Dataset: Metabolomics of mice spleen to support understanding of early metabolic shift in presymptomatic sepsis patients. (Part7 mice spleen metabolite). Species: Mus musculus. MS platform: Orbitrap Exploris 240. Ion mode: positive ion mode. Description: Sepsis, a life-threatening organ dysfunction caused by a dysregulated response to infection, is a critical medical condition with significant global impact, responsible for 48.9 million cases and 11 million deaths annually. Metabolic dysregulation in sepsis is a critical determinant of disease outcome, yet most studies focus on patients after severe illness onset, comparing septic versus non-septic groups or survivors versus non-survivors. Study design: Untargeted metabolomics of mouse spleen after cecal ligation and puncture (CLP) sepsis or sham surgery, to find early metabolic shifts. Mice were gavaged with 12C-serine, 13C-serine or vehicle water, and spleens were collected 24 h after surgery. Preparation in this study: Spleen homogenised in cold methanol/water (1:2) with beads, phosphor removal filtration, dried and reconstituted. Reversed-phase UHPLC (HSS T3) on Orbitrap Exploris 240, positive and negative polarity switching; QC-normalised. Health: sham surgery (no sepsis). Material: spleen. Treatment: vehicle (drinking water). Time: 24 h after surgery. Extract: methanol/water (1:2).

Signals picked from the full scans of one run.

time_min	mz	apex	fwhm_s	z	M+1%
6.16	701.722	2.9e5	3	-	-
6.16	339.164	2.6e5	6	-	-
6.16	445.636	2.0e5	6	-	-
6.17	295.165	1.8e6	3	-	-
6.17	773.761	1.6e6	3	3	103
6.17	714.451	1.5e6	3	-	-
6.17	580.823	1.4e6	3	-	-
6.17	253.152	1.3e6	3	-	-
6.17	566.317	1.2e6	3	2	77
6.17	580.573	1.0e6	3	2	93
6.17	373.245	8.0e5	3	-	-
6.17	130.086	6.9e5	3	-	-
6.17	461.334	5.8e5	3	-	-
6.17	368.229	5.3e5	3	-	-
6.17	916.729	4.9e5	3	-	-
6.17	474.743	4.3e5	3	-	-
6.17	251.137	3.9e5	11	-	-
6.17	916.930	3.0e5	3	-	-
6.17	916.531	2.9e5	3	-	-
6.17	736.433	2.5e5	4	-	-
6.17	185.165	2.5e5	3	-	-
6.18	754.754	1.5e6	3	3	131
6.18	324.155	1.5e6	3	-	-
6.18	566.568	1.4e6	3	-	-
6.18	117.055	9.4e5	3	-	-
6.18	421.285	7.6e5	3	-	-
6.18	497.740	6.6e5	3	2	53
6.18	269.147	6.3e5	4	-	-
6.18	570.072	5.5e5	2	-	-
6.18	584.328	4.8e5	3	-	-
6.18	312.153	4.8e5	3	-	-
6.18	290.171	4.5e5	3	-	-
6.18	392.714	3.9e5	3	-	-
6.18	778.768	3.3e5	3	-	-
6.18	134.081	3.0e5	2	-	-
6.18	199.058	2.7e5	5	-	-
6.18	346.137	2.6e5	5	-	-
6.18	779.101	2.2e5	4	-	-
6.19	192.069	1.5e6	3	-	-
6.19	144.066	1.1e6	3	-	-
6.19	426.235	7.8e5	3	-	-
6.19	214.051	6.5e5	3	-	-
6.19	185.128	6.2e5	3	-	-
6.19	174.058	5.8e5	3	-	-
6.19	473.241	5.7e5	3	-	-
6.19	150.058	4.2e5	5	-	-
6.19	906.830	3.7e5	3	3	100
6.19	209.138	3.7e5	3	-	-
6.19	358.198	3.4e5	3	-	-
6.19	414.214	2.9e5	3	-	-
6.20	540.249	2.3e6	3	2	70
6.20	274.176	2.1e6	3	-	-
6.20	289.116	1.8e6	3	-	-
6.20	446.232	1.6e6	3	2	47
6.20	259.105	1.6e6	3	-	-
6.20	316.127	1.1e6	2	-	-
6.20	374.721	7.3e5	3	2	37
6.20	649.347	7.0e5	3	3	110
6.20	401.203	6.2e5	3	-	-
6.20	249.123	5.1e5	3	-	-
6.20	383.229	4.5e5	3	-	-
6.20	260.160	3.7e5	2	-	-
6.20	529.287	3.2e5	2	-	-
6.20	444.318	2.8e5	4	-	-
6.21	87.100	1.6e6	4	-	-
6.21	431.706	1.1e6	3	-	-
6.21	243.134	9.8e5	3	-	-
6.21	402.235	8.9e5	3	-	-
6.21	472.324	8.3e5	3	-	-
6.21	168.099	7.0e5	3	-	-
6.21	261.144	6.5e5	3	-	-
6.21	450.234	6.3e5	3	-	-
6.21	580.303	5.7e5	3	-	-
6.21	424.217	5.5e5	3	-	-
6.21	596.271	5.4e5	2	-	-
6.21	326.169	4.7e5	4	-	-
6.21	452.790	4.3e5	3	-	-
6.21	704.822	4.1e5	3	-	-
6.21	499.324	3.5e5	3	-	-
6.21	572.312	3.5e5	4	2	106
6.21	720.790	2.9e5	3	-	-
6.21	594.015	2.1e5	3	-	-
6.22	233.150	1.8e6	3	-	-
6.22	379.877	1.7e6	3	3	67
6.22	599.390	1.6e6	3	1	35
6.22	501.972	1.3e6	4	3	109
6.22	800.931	1.2e6	3	2	84
6.22	534.290	1.2e6	3	3	93
6.22	394.197	7.0e5	3	-	-
6.22	752.455	5.1e5	3	2	95
6.22	387.296	3.9e5	5	-	-
6.22	374.238	2.9e5	4	-	-
6.23	304.187	6.6e5	4	-	-
6.23	308.197	5.6e5	3	-	-
6.23	389.239	5.2e5	3	-	-
6.23	561.788	4.9e5	3	2	47
6.23	647.397	4.6e5	4	-	-
6.23	411.221	4.1e5	2	-	-
6.23	494.290	3.8e5	3	-	-
6.23	456.268	3.4e5	3	-	-
